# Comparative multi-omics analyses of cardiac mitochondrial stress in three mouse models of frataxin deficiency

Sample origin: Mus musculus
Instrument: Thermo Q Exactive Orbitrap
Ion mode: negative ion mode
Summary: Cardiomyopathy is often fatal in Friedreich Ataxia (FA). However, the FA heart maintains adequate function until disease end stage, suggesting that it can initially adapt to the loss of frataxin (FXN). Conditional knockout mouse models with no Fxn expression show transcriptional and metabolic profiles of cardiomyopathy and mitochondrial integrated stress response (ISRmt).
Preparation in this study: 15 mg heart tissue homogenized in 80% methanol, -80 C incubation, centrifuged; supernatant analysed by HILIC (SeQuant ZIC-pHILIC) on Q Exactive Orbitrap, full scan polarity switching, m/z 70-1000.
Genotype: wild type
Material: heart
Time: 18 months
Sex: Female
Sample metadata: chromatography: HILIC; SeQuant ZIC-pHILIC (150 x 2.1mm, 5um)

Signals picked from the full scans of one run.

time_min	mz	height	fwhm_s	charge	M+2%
8.31	136.891	5.2e4	12	-	-
8.31	174.041	2.8e4	11	-	-
8.31	263.094	2.6e4	5	-	-
8.31	157.025	2.5e4	16	-	-
8.31	405.003	2.5e4	15	-	-
8.31	112.012	1.4e4	11	-	-
8.33	134.895	1.6e5	71	-	-
8.33	229.997	3.6e4	11	-	-
8.33	431.586	3.4e4	38	-	-
8.33	121.944	3.3e4	25	-	-
8.33	297.076	3.2e4	10	-	-
8.33	134.028	2.4e4	9	-	-
8.33	199.097	2.3e4	21	-	-
8.33	217.035	2.2e4	12	-	-
8.35	156.991	8.1e4	95	-	-
8.35	223.020	6.4e4	37	-	-
8.35	198.075	5.3e4	11	-	-
8.35	134.025	5.2e4	126	-	-
8.35	274.061	4.8e4	11	-	-
8.35	178.014	4.7e4	131	-	-
8.35	166.080	4.0e4	12	-	-
8.35	157.062	4.0e4	20	-	-
8.35	139.040	3.0e4	32	-	-
8.35	133.041	2.7e4	98	-	-
8.35	299.092	2.6e4	10	-	-
8.35	346.056	2.4e4	10	-	-
8.35	117.069	2.4e4	9	-	-
8.37	168.078	5.0e4	11	-	-
8.37	256.020	4.8e4	25	-	-
8.37	149.988	3.8e4	7	-	-
8.37	258.083	3.1e4	11	-	-
8.37	125.900	3.0e4	48	-	-
8.39	255.019	1.1e5	31	-	-
8.39	154.026	4.3e4	14	-	-
8.39	135.895	1.9e4	25	-	-
8.41	364.087	4.3e4	11	-	-
8.41	182.009	2.9e4	98	-	-
8.41	202.029	2.9e4	10	-	-
8.41	116.076	2.9e4	10	-	-
8.41	354.048	2.4e4	10	-	-
8.41	125.044	2.2e4	50	-	-
8.41	172.025	2.0e4	18	-	-
8.41	94.981	2.0e4	21	-	-
8.43	272.045	4.2e4	11	-	-
8.43	183.103	2.0e4	12	-	-
8.43	215.994	1.9e4	7	-	-
8.43	131.054	1.7e4	11	-	-
8.43	154.999	1.5e4	22	-	-
8.45	253.031	1.7e5	69	1	-
8.45	217.083	6.8e4	12	-	-
8.45	256.068	3.9e4	11	-	-
8.45	89.051	2.7e4	9	-	-
8.45	161.010	2.5e4	31	-	-
8.45	197.045	1.8e4	7	-	-
8.47	147.066	7.6e4	15	-	-
8.47	213.186	2.1e4	54	-	-
8.47	269.249	1.8e4	16	-	-
8.47	440.073	1.7e4	9	-	-
8.47	97.029	1.7e4	11	-	-
8.47	255.012	1.6e4	27	-	-
8.49	211.082	2.6e4	17	-	-
8.49	318.061	2.4e4	14	-	-
8.49	236.980	2.2e4	9	-	-
8.49	199.134	2.1e4	12	-	-
8.49	196.025	2.0e4	28	-	-
8.49	115.023	1.8e4	20	-	-
8.49	360.016	1.6e4	18	-	-
8.49	269.212	1.6e4	21	-	-
8.51	222.952	5.5e4	16	-	-
8.51	345.080	2.7e4	10	-	-
8.51	304.036	2.5e4	9	-	-
8.51	192.067	2.5e4	53	-	-
8.51	148.023	1.9e4	10	-	-
8.51	187.015	1.9e4	17	-	-
8.54	130.042	4.9e4	32	-	-
8.54	286.003	3.1e4	22	-	-
8.54	108.020	2.1e4	18	-	-
8.54	135.056	1.9e4	20	-	-
8.54	144.981	1.9e4	9	-	-
8.54	300.009	1.8e4	27	-	-
8.54	144.038	1.6e4	9	-	-
8.54	113.026	1.6e4	17	-	-
8.54	91.004	1.6e4	11	-	-
8.56	152.023	6.4e4	15	-	-
8.56	247.093	3.2e4	12	-	-
8.56	208.119	3.1e4	11	-	-
8.56	119.025	2.1e4	18	-	-
8.56	234.033	2.1e4	27	-	-
8.56	191.010	1.8e4	27	-	-
8.58	89.004	1.4e5	11	-	-
8.58	168.066	3.2e4	21	-	-
8.58	228.084	2.8e4	18	-	-
8.58	256.996	2.5e4	12	-	-
8.58	217.014	2.3e4	14	-	-
8.58	109.008	2.3e4	17	-	-
8.58	145.041	2.2e4	17	-	-
8.58	154.993	2.0e4	18	-	-
8.58	106.041	2.0e4	29	-	-
8.58	280.068	1.6e4	12	-	-
8.60	169.018	9.9e4	14	-	-
8.60	213.013	7.3e4	11	-	-
8.60	210.038	5.7e4	11	-	-
8.60	273.146	4.3e4	11	-	-
8.60	118.005	3.6e4	37	-	-
8.60	149.989	3.3e4	44	-	-
8.60	111.045	3.0e4	41	-	-
8.60	173.118	2.8e4	102	-	-
8.60	263.117	2.7e4	12	-	-
8.60	195.933	2.3e4	18	-	-
8.60	185.994	1.9e4	9	-	-
8.60	187.038	1.5e4	12	-	-
8.62	213.124	6.8e4	15	-	-
8.62	301.981	6.4e4	20	-	-
8.62	286.025	3.9e4	10	-	-
8.62	309.015	3.8e4	17	-	-
8.62	377.966	3.0e4	14	-	-
8.62	181.025	2.8e4	65	-	-
8.62	383.984	2.6e4	17	-	-
8.62	270.047	2.1e4	7	-	-
8.62	177.967	2.1e4	16	-	-
8.62	188.035	2.0e4	92	-	-
8.62	250.951	1.9e4	15	-	-
8.62	288.999	1.8e4	7	-	-
8.62	368.027	1.8e4	6	-	-
8.62	148.970	1.6e4	11	-	-
8.62	273.076	1.5e4	9	-	-
8.64	374.992	9.8e4	26	-	-
8.64	359.015	8.7e4	26	-	-
8.64	204.000	5.8e4	20	-	-
8.64	145.087	3.3e4	120	-	-
8.64	441.017	3.0e4	16	-	-
8.64	290.136	2.5e4	10	-	-
8.64	178.978	2.2e4	28	-	-
8.64	153.056	1.9e4	26	-	-
8.64	211.036	1.9e4	23	-	-
8.64	127.897	1.7e4	18	-	-
8.64	191.046	1.5e4	7	-	-
8.66	143.991	1.2e5	26	-	-
8.66	283.029	8.8e4	27	-	-
8.66	219.007	4.0e4	83	-	-
8.66	129.970	3.0e4	93	-	-
8.66	365.031	2.6e4	18	-	-
8.66	361.989	2.2e4	17	-	-
8.66	170.082	2.2e4	36	-	-
8.66	284.990	1.9e4	22	-	-
8.66	213.150	1.6e4	12	-	-
8.68	121.004	2.6e4	90	-	-
8.68	141.067	1.8e4	26	-	-
8.72	195.044	8.6e4	12	-	-
8.72	150.001	5.6e4	47	-	-
8.72	162.056	1.7e4	11	-	-
8.74	320.062	4.2e4	21	-	-
8.74	202.029	2.7e4	14	-	-
8.74	175.051	1.9e4	13	-	-
8.74	119.039	1.7e4	17	-	-
8.74	149.945	1.5e4	7	-	-
8.76	94.972	8.1e4	270	-	-
8.76	155.010	7.0e4	17	-	-
8.76	302.051	5.4e4	9	-	-
8.78	223.093	1.8e5	12	-	-
8.78	347.025	3.1e4	10	-	-
8.80	197.045	1.9e4	10	-	-
8.82	381.224	1.3e5	12	1	-
8.82	187.072	7.2e4	16	-	-
8.82	187.109	7.0e4	10	-	-
8.82	542.329	6.5e4	10	-	-
8.82	180.034	4.5e4	17	-	-
8.82	204.124	4.3e4	15	-	-
8.82	177.047	2.5e4	52	-	-
8.82	539.213	2.0e4	10	-	-
8.82	544.308	1.9e4	6	-	-
8.82	168.041	1.9e4	15	-	-
8.82	181.051	1.9e4	29	-	-
8.82	221.116	1.9e4	5	-	-
8.82	128.040	1.9e4	17	-	-
8.82	118.030	1.9e4	9	-	-
8.82	545.304	1.5e4	5	-	-
8.84	99.045	5.8e4	22	-	-
8.84	379.245	4.1e4	11	-	-
8.84	176.046	3.5e4	46	-	-
8.84	225.055	3.3e4	17	-	-
8.84	217.119	2.3e4	10	-	-
8.86	226.012	1.5e5	21	-	-
8.86	250.129	6.7e4	16	-	-
8.86	540.350	6.0e4	10	-	-
8.86	228.009	5.6e4	16	-	-
8.86	144.103	5.4e4	13	-	-
8.86	253.093	3.8e4	30	-	-
8.86	300.143	3.5e4	13	-	-
8.86	175.025	2.9e4	16	-	-
8.86	109.008	2.3e4	7	-	-
8.86	169.025	1.8e4	17	-	-
8.86	357.179	1.5e4	9	-	-
8.88	378.108	7.6e4	21	-	-
8.88	160.061	3.1e4	26	-	-
8.88	220.110	2.6e4	9	-	-
8.88	272.125	2.1e4	7	-	-
8.88	243.036	2.0e4	11	-	-
8.90	169.098	5.0e4	15	-	-
8.90	183.027	4.6e4	16	-	-
